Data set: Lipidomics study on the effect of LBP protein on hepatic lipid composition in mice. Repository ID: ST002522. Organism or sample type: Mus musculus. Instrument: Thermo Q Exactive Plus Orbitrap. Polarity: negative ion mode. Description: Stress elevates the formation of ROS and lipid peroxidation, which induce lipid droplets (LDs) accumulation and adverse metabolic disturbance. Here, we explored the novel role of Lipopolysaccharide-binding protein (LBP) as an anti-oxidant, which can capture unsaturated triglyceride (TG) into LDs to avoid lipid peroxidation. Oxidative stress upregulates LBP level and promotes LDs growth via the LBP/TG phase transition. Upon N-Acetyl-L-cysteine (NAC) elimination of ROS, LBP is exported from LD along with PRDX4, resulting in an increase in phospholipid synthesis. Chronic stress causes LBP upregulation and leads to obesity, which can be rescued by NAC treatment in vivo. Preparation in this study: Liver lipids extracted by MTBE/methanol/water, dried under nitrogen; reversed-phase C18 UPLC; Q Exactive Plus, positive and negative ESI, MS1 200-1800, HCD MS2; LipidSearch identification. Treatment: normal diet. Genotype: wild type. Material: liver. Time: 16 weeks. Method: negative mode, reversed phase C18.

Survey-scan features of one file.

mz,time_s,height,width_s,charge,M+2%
587.8400,1231,4.9e4,19,-,-
688.7930,1231,4.1e4,18,-,-
711.8339,1232,1.6e5,19,-,-
918.8014,1232,1.5e5,19,-,-
662.8282,1232,1.3e5,17,-,-
469.9107,1232,1.3e5,25,-,-
611.8582,1232,8.8e4,26,-,-
496.9460,1232,8.3e4,32,-,-
911.8006,1232,6.9e4,22,-,-
579.8376,1232,4.9e4,10,-,-
506.8584,1232,4.0e4,11,-,-
1064.7427,1232,3.9e4,19,-,-
333.9359,1233,1.1e5,32,-,-
747.8320,1233,9.6e4,19,-,-
852.8122,1233,8.4e4,19,-,-
1054.7745,1233,7.4e4,19,-,-
815.8193,1233,7.4e4,21,-,-
360.9719,1233,6.4e4,18,-,-
738.7890,1233,6.0e4,17,-,-
443.8944,1233,5.8e4,22,-,-
850.8140,1235,2.3e5,18,-,-
922.8133,1235,1.8e5,21,-,-
843.8136,1235,1.3e5,18,-,-
475.8833,1235,1.3e5,21,-,-
779.8215,1235,1.3e5,21,-,-
719.8541,1235,1.2e5,18,-,-
673.8685,1235,9.7e4,21,-,-
847.8080,1235,7.6e4,22,-,-
520.8324,1235,7.5e4,27,-,-
681.8431,1235,6.1e4,8,-,-
428.9588,1235,5.6e4,30,-,-
292.9847,1235,5.0e4,37,-,-
749.8304,1235,3.8e4,13,-,-
730.8197,1236,1.8e5,28,1,-
787.8418,1236,1.3e5,12,-,-
679.8451,1236,1.2e5,18,-,-
990.7992,1236,1.1e5,19,-,-
758.8625,1236,9.6e4,18,-,-
343.9926,1236,8.5e4,15,-,-
986.7883,1236,8.4e4,21,-,-
1080.7774,1236,7.3e4,17,-,-
920.8006,1236,6.9e4,17,-,-
789.8483,1236,6.9e4,11,-,-
538.8795,1236,6.8e4,36,-,-
703.8768,1236,5.9e4,7,-,-
673.8280,1236,5.9e4,51,-,-
700.9074,1236,4.8e4,11,-,-
501.8595,1236,4.4e4,33,-,-
944.8045,1237,1.9e5,15,-,-
798.8079,1237,1.7e5,23,1,-
1064.8045,1237,1.6e5,14,-,-
784.8263,1237,1.3e5,10,-,-
1002.7690,1237,1.1e5,16,-,-
214.9983,1237,1.1e5,80,-,-
698.8647,1237,9.5e4,15,-,-
1058.7869,1237,9.2e4,12,-,-
826.8494,1237,9.0e4,16,-,-
1132.7900,1237,8.8e4,14,-,-
838.8476,1237,8.7e4,19,-,-
766.8519,1237,8.3e4,18,-,-
606.8685,1237,8.0e4,23,-,-
690.8751,1237,7.7e4,15,-,-
912.7874,1237,7.4e4,25,-,-
797.8344,1237,7.3e4,11,-,-
761.8378,1237,6.6e4,8,-,-
215.0648,1237,6.2e4,111,-,-
803.8181,1237,6.2e4,23,-,-
883.8057,1237,6.1e4,18,-,-
902.8260,1237,5.1e4,12,-,-
1142.7477,1237,4.8e4,14,-,-
816.8206,1237,4.3e4,10,-,-
216.0175,1237,4.3e4,12,-,-
866.7958,1239,1.7e5,23,-,-
934.7833,1239,1.5e5,21,-,-
756.8178,1239,9.4e4,19,-,-
834.8389,1239,8.9e4,17,-,-
635.8889,1239,6.1e4,26,-,-
988.7884,1239,5.4e4,11,-,-
800.8450,1239,5.2e4,5,-,-
491.6152,1239,4.9e4,14,-,-
217.1061,1239,4.5e4,8,-,-
936.7783,1239,4.3e4,15,-,-
773.8049,1239,4.1e4,11,-,-
588.8206,1240,9.1e4,26,-,-
492.6136,1240,9.0e4,32,-,-
960.7817,1240,7.8e4,12,-,-
386.1278,1240,6.9e4,11,-,-
490.6138,1240,6.0e4,23,-,-
600.8521,1240,5.4e4,34,-,-
214.9523,1240,5.1e4,95,-,-
480.8363,1240,4.7e4,27,-,-
829.8243,1240,4.6e4,15,-,-
394.9031,1240,4.5e4,15,-,-
676.8742,1240,3.5e4,17,-,-
938.7868,1241,1.6e5,18,1,-
494.6143,1241,9.0e4,19,-,-
250.9628,1241,8.2e4,23,-,-
800.8031,1241,7.6e4,23,-,-
892.7934,1241,7.5e4,19,-,-
950.7590,1241,6.4e4,22,-,-
564.9337,1241,5.1e4,22,-,-
720.8517,1241,4.6e4,17,-,-
213.1478,1241,3.9e4,18,-,-
460.8802,1241,3.9e4,29,-,-
322.9020,1243,2.2e5,32,-,-
634.8870,1243,2.0e5,23,-,-
526.8647,1243,2.0e5,23,-,-
332.9197,1243,1.9e5,36,-,-
702.8744,1243,1.7e5,22,-,-
662.8370,1243,1.7e5,12,-,-
818.7872,1243,1.1e5,23,-,-
1012.7913,1243,1.1e5,21,-,-
301.5414,1243,1.1e5,19,-,-
640.8363,1243,1.0e5,34,-,-
760.8366,1243,1.0e5,25,-,-
770.8612,1243,1.0e5,29,-,-
896.8098,1243,7.1e4,11,-,-
824.8058,1243,6.8e4,26,-,-
470.8922,1243,6.3e4,30,-,-
632.9205,1243,6.1e4,22,-,-
924.7556,1243,4.4e4,14,-,-
266.0190,1243,4.2e4,15,-,-
566.8998,1244,2.4e5,29,1,-
458.8772,1244,1.8e5,26,-,-
594.8521,1244,1.5e5,18,-,-
692.8507,1244,1.3e5,22,-,-
688.8304,1244,1.1e5,21,-,-
828.8240,1244,1.1e5,15,-,-
1006.7735,1244,9.3e4,23,-,-
928.7670,1244,8.6e4,19,-,-
886.7729,1244,8.1e4,23,-,-
723.8139,1244,8.0e4,23,-,-
364.9359,1244,7.2e4,40,-,-
552.8547,1244,6.7e4,34,-,-
996.7560,1244,6.0e4,18,-,-
954.7608,1244,5.7e4,18,-,-
744.8591,1244,5.6e4,5,-,-
498.9126,1246,2.3e5,32,1,-
390.8891,1246,2.0e5,26,-,-
708.8238,1246,1.2e5,25,-,-
750.7987,1246,1.1e5,22,-,-
776.8126,1246,1.0e5,26,-,-
844.7992,1246,8.3e4,21,-,-
848.8070,1246,7.2e4,25,-,-
814.7832,1246,6.6e4,28,-,-
673.8611,1246,5.5e4,7,-,-
736.8266,1246,5.4e4,21,-,-
296.9487,1246,5.1e4,47,-,-
540.9006,1246,4.7e4,26,-,-
406.8632,1246,4.6e4,12,-,-
710.8258,1246,4.0e4,11,-,-
214.9890,1246,3.3e4,33,-,-
682.8109,1247,1.2e5,26,-,-
624.8641,1247,1.2e5,30,-,-
614.8237,1247,1.1e5,22,-,-
620.8428,1247,8.9e4,19,-,-
451.8651,1247,6.1e4,41,-,-
443.8281,1247,5.6e4,15,-,-
327.9041,1247,5.4e4,19,-,-
809.7995,1247,3.5e4,12,-,-
504.8618,1248,1.1e5,26,-,-
792.7884,1248,9.3e4,34,-,-
583.8808,1248,8.7e4,25,-,-
572.8486,1248,8.7e4,40,-,-
336.9393,1248,8.2e4,25,-,-
882.7721,1248,6.8e4,12,-,-
735.8295,1248,6.6e4,25,-,-
360.9718,1248,6.1e4,8,-,-
674.8570,1248,5.4e4,21,-,-
215.8358,1248,5.2e4,89,-,-
542.8369,1248,5.2e4,12,-,-
746.7968,1248,5.1e4,14,-,-
610.8244,1248,4.2e4,12,-,-
556.8763,1250,9.3e4,33,-,-
860.7757,1250,9.3e4,26,-,-
702.8084,1250,8.9e4,24,-,-
404.9265,1250,8.8e4,26,-,-
472.9139,1250,8.5e4,22,-,-
651.8682,1250,8.2e4,26,-,-
780.8204,1250,8.1e4,39,-,-
264.9326,1250,7.5e4,38,-,-
478.8491,1250,6.8e4,25,-,-
678.8112,1250,6.7e4,12,-,-
605.8414,1250,5.4e4,37,-,-
696.8562,1250,4.9e4,18,-,-
365.8847,1250,4.6e4,16,-,-
411.8785,1250,4.3e4,55,-,-
724.8057,1251,9.3e4,21,-,-
546.8365,1251,8.9e4,23,-,-
796.7945,1251,8.4e4,32,-,-
876.7524,1251,7.6e4,17,-,-
944.7430,1251,6.8e4,17,-,-
808.7665,1251,6.3e4,22,-,-
628.8700,1251,6.2e4,28,-,-
532.8634,1251,6.2e4,30,-,-
531.8652,1251,6.0e4,25,-,-
838.7824,1251,5.6e4,21,-,-
474.8498,1251,5.3e4,17,-,-
484.8674,1251,5.3e4,21,-,-
741.8156,1251,5.3e4,10,-,-
488.8889,1251,5.1e4,33,-,-
822.8071,1251,4.5e4,21,-,-
740.7796,1253,7.1e4,25,-,-
864.7816,1253,6.5e4,21,-,-
621.8137,1253,4.4e4,36,-,-
689.8001,1253,4.4e4,24,-,-
384.8592,1254,1.5e5,43,-,-
660.8201,1254,1.4e5,36,-,-
728.8072,1254,1.2e5,23,-,-
410.8622,1254,1.1e5,30,-,-
392.8932,1254,1.1e5,29,-,-
676.7923,1254,1.1e5,15,-,-
744.7805,1254,8.4e4,23,-,-
393.8912,1254,8.2e4,32,-,-
812.7674,1254,7.5e4,14,-,-
604.8071,1254,6.7e4,17,-,-
228.9618,1254,4.7e4,26,-,-
396.8893,1255,1.2e5,25,-,-
608.8055,1255,1.1e5,14,-,-
316.8723,1255,7.9e4,32,-,-
536.8193,1255,7.8e4,26,-,-
553.8260,1255,7.6e4,32,-,-
386.8566,1255,6.6e4,25,-,-
452.8448,1255,6.6e4,45,-,-
672.7922,1255,5.9e4,19,-,-
464.8767,1255,5.5e4,33,-,-
858.7650,1255,3.6e4,15,-,-
203.0907,1255,3.6e4,167,-,-
325.9042,1255,3.6e4,50,-,-
468.8320,1257,6.0e4,37,-,-
854.7607,1257,4.0e4,19,-,-
360.7123,1257,3.6e4,40,-,-
770.7947,1258,7.3e4,32,-,-
757.7871,1258,4.1e4,15,-,-
383.8779,1258,4.0e4,36,-,-
527.3917,1258,3.5e4,22,-,-
256.9187,1258,3.3e4,8,-,-
214.9903,1259,5.0e4,12,-,-
790.7777,1259,4.9e4,29,-,-
300.9083,1259,3.6e4,56,-,-
362.7340,1261,2.4e5,12,-,-
262.8047,1261,2.2e5,6,-,-
262.7671,1261,2.1e5,14,-,-
326.8279,1261,1.7e5,8,-,-
390.8675,1261,1.6e5,8,1,-
272.8335,1261,1.3e5,7,-,-
264.7648,1261,1.2e5,7,-,-
218.8147,1261,1.0e5,7,-,-
307.8541,1261,8.0e4,10,-,-
485.8390,1261,6.0e4,23,-,-
377.8590,1261,4.5e4,8,-,-
530.7857,1261,4.2e4,10,-,-
213.0134,1261,4.1e4,44,-,-
365.9096,1261,3.6e4,19,-,-
565.8488,1262,4.7e4,45,-,-
373.8605,1262,4.3e4,39,-,-
400.8450,1264,6.8e4,88,-,-
802.7499,1264,4.9e4,18,-,-
217.1057,1264,3.2e4,62,-,-
232.9205,1265,4.2e4,52,-,-
602.8713,1265,3.7e4,14,-,-
297.1688,1266,4.1e4,36,-,-
734.7631,1266,4.1e4,49,-,-
352.9098,1266,3.3e4,22,-,-
225.0750,1266,3.2e4,21,-,-
560.8828,1268,8.9e4,25,-,-
534.8836,1268,3.7e4,48,-,-
317.9149,1268,3.4e4,58,-,-
305.8734,1268,3.3e4,33,-,-
317.0798,1268,3.3e4,49,-,-
332.8578,1269,6.4e4,63,-,-
264.8709,1269,5.5e4,11,-,-
582.8053,1269,4.4e4,23,-,-
300.9175,1269,4.2e4,30,-,-
268.7512,1269,3.4e4,68,-,-
445.8465,1270,1.4e5,8,-,-
272.7959,1270,7.8e4,6,-,-
417.8518,1270,7.0e4,10,-,-
513.8336,1270,5.5e4,10,-,-
439.8337,1270,5.5e4,7,-,-
352.7052,1270,5.3e4,11,-,-
229.9354,1270,3.9e4,56,-,-
540.8180,1272,2.3e5,7,-,-
349.8646,1272,1.8e5,7,-,-
534.8005,1272,1.4e5,7,-,-
602.7889,1272,1.3e5,8,-,-
340.8332,1272,1.2e5,7,-,-
404.8431,1272,1.2e5,7,-,-
272.8336,1272,1.1e5,4,-,-
466.8133,1272,9.2e4,6,-,-
386.8387,1272,6.4e4,8,-,-
670.7762,1272,6.4e4,21,-,-
474.8323,1272,5.8e4,10,-,-
738.7646,1272,5.3e4,7,-,-
375.8416,1272,4.1e4,15,-,-
457.8607,1272,3.7e4,18,-,-
306.9070,1272,3.3e4,44,-,-
614.7621,1272,3.2e4,10,-,-
266.0190,1272,3.2e4,37,-,-
514.8148,1273,3.8e4,19,-,-
243.1947,1273,3.4e4,116,-,-
509.8744,1275,3.5e4,21,-,-
255.8420,1277,4.1e4,49,-,-
241.1791,1277,3.5e4,78,-,-
598.7898,1281,4.9e4,23,-,-
272.9572,1283,6.1e4,34,-,-
215.0279,1283,3.4e4,58,-,-
425.9103,1283,3.4e4,25,-,-
398.9095,1284,5.7e4,59,-,-
252.7758,1286,3.6e4,27,-,-
271.1533,1286,3.3e4,41,-,-
724.8054,1288,3.4e4,20,-,-
202.1149,1288,3.3e4,44,-,-
660.7592,1290,4.3e4,45,-,-
488.8916,1290,3.4e4,34,-,-
624.8647,1290,3.4e4,30,-,-
427.8564,1293,3.4e4,21,-,-
491.6153,1294,4.3e4,27,-,-
770.7961,1294,3.8e4,20,-,-
213.1479,1294,3.6e4,88,-,-
475.8053,1294,3.4e4,27,-,-
214.9923,1297,4.4e4,26,-,-
299.2208,1297,4.1e4,41,-,-
248.0547,1298,3.7e4,73,-,-
602.8719,1298,3.3e4,14,-,-
215.0637,1301,4.3e4,31,-,-
215.0236,1301,3.8e4,15,-,-
528.8663,1302,3.4e4,44,-,-
402.6786,1303,3.8e4,22,-,-
728.7466,1306,3.8e4,80,-,-
253.1062,1306,3.3e4,41,-,-
576.7994,1310,4.7e4,36,-,-
534.8008,1312,2.2e5,10,-,-
340.8332,1312,1.9e5,5,-,-
404.8435,1312,1.7e5,10,-,-
540.8179,1312,1.7e5,4,-,-
307.8538,1312,1.5e5,4,-,-
262.8048,1312,1.5e5,6,-,-
450.8415,1312,1.4e5,10,-,-
270.7989,1312,1.0e5,6,-,-
310.8554,1312,8.9e4,10,-,-
232.9295,1312,7.8e4,8,-,-
252.7759,1312,7.7e4,10,-,-
272.7960,1312,7.2e4,8,-,-
318.8890,1312,6.6e4,12,-,-
417.8521,1312,5.7e4,7,-,-
254.7731,1312,5.3e4,12,-,-
225.8954,1312,5.2e4,7,-,-
356.7003,1312,4.7e4,14,-,-
394.8279,1312,4.6e4,87,-,-
443.8287,1312,4.2e4,10,-,-
326.8405,1312,4.2e4,78,-,-
505.7984,1312,4.2e4,22,-,-
378.8429,1312,4.2e4,44,-,-
207.9743,1312,3.5e4,23,-,-
454.8627,1312,3.3e4,12,-,-
457.8608,1312,3.2e4,53,-,-
790.7783,1313,4.3e4,58,-,-
389.8742,1313,3.6e4,42,-,-
784.7595,1318,4.1e4,18,-,-
532.8398,1318,4.0e4,145,-,-
217.1108,1318,3.8e4,48,-,-
427.8563,1318,3.7e4,32,-,-
214.9923,1318,3.6e4,24,-,-
674.8008,1318,3.5e4,31,-,-
832.7673,1318,3.2e4,18,-,-
493.8159,1320,4.0e4,147,-,-
334.8953,1321,4.3e4,77,-,-
848.7457,1321,3.7e4,16,-,-
238.8689,1321,3.2e4,20,-,-
624.8646,1323,4.1e4,42,-,-
302.8968,1323,3.7e4,45,-,-
214.9528,1323,3.6e4,20,-,-
418.8917,1325,4.9e4,64,-,-
508.8138,1326,3.5e4,30,-,-
215.0653,1329,4.2e4,33,-,-
336.8565,1331,1.9e5,8,-,-
354.7021,1331,6.3e4,18,-,-
836.7743,1331,3.6e4,39,-,-
660.7606,1333,3.5e4,28,-,-
240.9263,1335,3.9e4,76,-,-
605.8419,1335,3.3e4,23,-,-
455.8614,1335,3.3e4,67,-,-
256.2344,1335,3.2e4,27,-,-
644.7857,1336,5.8e4,37,-,-
376.9016,1336,3.3e4,32,-,-
214.9502,1338,4.8e4,95,-,-
336.8565,1339,2.5e5,7,-,-
472.8308,1339,1.2e5,6,-,-
534.8003,1339,8.5e4,16,-,-
404.8427,1339,5.7e4,26,-,-
602.7887,1339,4.1e4,11,-,-
215.0235,1340,4.2e4,29,-,-
400.6780,1342,3.4e4,23,-,-
754.8221,1346,3.8e4,9,-,-
327.2517,1347,3.6e4,7,-,-
628.8702,1347,3.4e4,22,-,-
466.8128,1348,3.7e4,7,-,-
296.2293,1348,3.3e4,34,-,-
336.8566,1350,1.1e5,5,-,-
